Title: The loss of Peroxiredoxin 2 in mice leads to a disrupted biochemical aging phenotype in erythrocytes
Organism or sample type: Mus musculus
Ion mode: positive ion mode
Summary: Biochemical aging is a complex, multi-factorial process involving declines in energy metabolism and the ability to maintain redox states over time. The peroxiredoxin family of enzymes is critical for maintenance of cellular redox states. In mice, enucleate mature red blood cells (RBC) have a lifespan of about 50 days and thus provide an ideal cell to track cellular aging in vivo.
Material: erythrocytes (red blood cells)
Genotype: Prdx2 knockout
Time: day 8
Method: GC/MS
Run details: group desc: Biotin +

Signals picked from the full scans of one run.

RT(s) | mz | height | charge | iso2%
876 | 130.8 | 6.8e4 | - | -
876 | 220.8 | 6.0e4 | - | -
877 | 354.7 | 9.6e4 | - | -
877 | 194.0 | 8.3e4 | - | -
877 | 190.3 | 9.2e4 | - | -
877 | 115.1 | 7.7e4 | - | -
878 | 267.0 | 2.2e5 | - | -
878 | 94.9 | 6.1e4 | - | -
878 | 135.2 | 9.5e4 | - | -
878 | 56.2 | 7.6e4 | - | -
878 | 96.8 | 7.4e4 | - | -
878 | 279.6 | 7.9e4 | - | -
878 | 120.9 | 6.4e4 | - | -
878 | 280.6 | 1.6e5 | - | -
878 | 401.1 | 8.0e4 | 1 | -
878 | 219.1 | 5.9e4 | - | -
879 | 210.1 | 7.4e4 | - | -
879 | 119.0 | 1.7e5 | - | -
879 | 176.6 | 9.2e4 | - | -
879 | 55.1 | 6.9e4 | - | -
879 | 145.1 | 6.7e4 | - | -
879 | 177.1 | 1.1e5 | - | -
879 | 134.0 | 1.1e5 | - | -
879 | 119.5 | 9.2e4 | - | -
879 | 95.5 | 6.8e4 | - | -
880 | 131.0 | 7.9e4 | - | -
880 | 280.1 | 1.1e5 | - | -
881 | 415.3 | 6.0e4 | - | -
881 | 134.9 | 9.7e4 | - | -
882 | 278.3 | 6.5e4 | - | -
883 | 343.5 | 2.5e5 | 1 | -
883 | 222.2 | 1.9e5 | - | -
883 | 448.4 | 1.3e5 | - | -
883 | 295.1 | 9.7e4 | - | -
883 | 290.1 | 7.6e4 | - | -
883 | 210.3 | 6.9e4 | - | -
883 | 372.3 | 2.7e5 | - | -
883 | 234.3 | 2.6e5 | - | -
883 | 86.2 | 2.2e5 | - | -
883 | 356.3 | 1.9e5 | - | -
883 | 235.2 | 1.9e5 | - | -
883 | 463.4 | 1.5e5 | - | -
883 | 62.1 | 1.0e5 | - | -
883 | 289.4 | 1.0e5 | - | -
883 | 291.5 | 9.4e4 | - | -
883 | 317.1 | 8.8e4 | - | -
883 | 304.3 | 7.9e4 | - | -
883 | 346.3 | 7.1e4 | - | -
883 | 257.6 | 6.1e4 | - | -
883 | 264.5 | 5.9e4 | - | -
883 | 447.3 | 5.9e4 | - | -
883 | 372.7 | 2.6e5 | - | -
883 | 154.2 | 2.4e5 | - | -
883 | 140.2 | 2.3e5 | - | -
883 | 232.3 | 2.3e5 | - | -
883 | 114.2 | 2.2e5 | - | -
883 | 357.3 | 1.6e5 | - | -
883 | 100.2 | 1.4e5 | - | -
883 | 371.2 | 1.2e5 | - | -
883 | 258.1 | 1.1e5 | - | -
883 | 249.7 | 1.0e5 | - | -
883 | 317.5 | 9.0e4 | - | -
883 | 297.8 | 7.1e4 | - | -
883 | 268.1 | 6.9e4 | - | -
883 | 462.4 | 6.3e4 | - | -
883 | 195.3 | 2.6e5 | - | -
883 | 302.3 | 2.6e5 | - | -
883 | 180.3 | 2.6e5 | - | -
883 | 178.2 | 2.5e5 | - | -
883 | 342.2 | 2.1e5 | - | -
883 | 324.7 | 1.9e5 | - | -
883 | 54.2 | 1.5e5 | - | -
883 | 455.6 | 1.4e5 | - | -
883 | 351.5 | 1.3e5 | - | -
883 | 243.9 | 1.3e5 | - | -
883 | 272.0 | 1.3e5 | - | -
883 | 265.1 | 1.3e5 | - | -
883 | 210.9 | 1.2e5 | - | -
883 | 350.5 | 1.1e5 | - | -
883 | 315.3 | 1.1e5 | - | -
883 | 224.2 | 1.0e5 | - | -
883 | 322.2 | 1.0e5 | - | -
883 | 316.5 | 7.1e4 | - | -
883 | 252.3 | 7.1e4 | - | -
883 | 319.4 | 6.4e4 | - | -
883 | 401.1 | 6.0e4 | - | -
884 | 300.3 | 2.8e5 | - | -
884 | 314.3 | 2.7e5 | - | -
884 | 272.5 | 2.5e5 | - | -
884 | 66.1 | 2.5e5 | - | -
884 | 194.2 | 2.3e5 | - | -
884 | 299.2 | 2.2e5 | - | -
884 | 456.5 | 2.2e5 | - | -
884 | 323.1 | 2.2e5 | - | -
884 | 230.2 | 1.9e5 | - | -
884 | 243.1 | 1.8e5 | - | -
884 | 253.2 | 1.7e5 | - | -
884 | 64.9 | 1.7e5 | - | -
884 | 297.2 | 1.6e5 | - | -
884 | 239.2 | 1.6e5 | - | -
